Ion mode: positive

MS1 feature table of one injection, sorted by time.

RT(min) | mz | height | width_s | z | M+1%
11.71 | 186.957 | 4.3e1 | 12 | - | -
11.72 | 101.068 | 1.4e1 | 3 | - | -
11.72 | 111.974 | 1.1e1 | 4 | - | -
11.72 | 109.019 | 8.0e0 | 5 | - | -
11.74 | 169.969 | 9.1e0 | 4 | - | -
11.75 | 141.955 | 4.0e1 | 3 | - | -
11.76 | 115.962 | 2.3e1 | 5 | - | -
11.76 | 353.265 | 2.3e1 | 4 | - | -
11.76 | 113.015 | 1.9e1 | 15 | - | -
11.77 | 145.954 | 1.6e1 | 6 | - | -
11.79 | 112.947 | 1.2e1 | 5 | - | -
11.79 | 143.071 | 9.1e0 | 6 | - | -
11.79 | 159.973 | 8.1e0 | 4 | - | -
11.80 | 139.983 | 3.8e1 | 3 | - | -
11.81 | 141.959 | 5.6e1 | 4 | - | -
11.81 | 113.962 | 4.7e1 | 18 | - | -
11.81 | 140.995 | 2.5e1 | 9 | - | -
11.81 | 130.959 | 1.4e1 | 4 | - | -
11.81 | 242.880 | 9.1e0 | 5 | - | -
11.81 | 153.953 | 8.1e0 | 4 | - | -
11.82 | 138.968 | 1.2e1 | 7 | - | -
11.85 | 130.965 | 2.6e1 | 6 | - | -
11.86 | 279.229 | 2.1e1 | 4 | - | -
11.86 | 111.975 | 1.1e1 | 6 | - | -
11.87 | 223.988 | 1.6e1 | 3 | - | -
11.88 | 115.964 | 2.6e1 | 13 | - | -
11.88 | 154.962 | 1.0e1 | 8 | - | -
11.89 | 137.961 | 1.3e1 | 6 | - | -
11.92 | 498.394 | 8.1e0 | 5 | - | -
11.92 | 352.298 | 8.1e0 | 3 | - | -
11.93 | 101.072 | 1.4e1 | 5 | - | -
11.94 | 522.265 | 1.1e1 | 4 | - | -
11.94 | 125.967 | 8.6e0 | 5 | - | -
11.95 | 157.078 | 1.6e1 | 9 | - | -
11.95 | 112.954 | 1.1e1 | 7 | - | -
11.96 | 440.359 | 2.9e1 | 4 | - | -
11.96 | 165.982 | 1.6e1 | 10 | - | -
11.97 | 113.961 | 4.5e1 | 6 | - | -
11.97 | 484.384 | 2.7e1 | 5 | - | -
11.97 | 572.417 | 1.1e1 | 4 | - | -
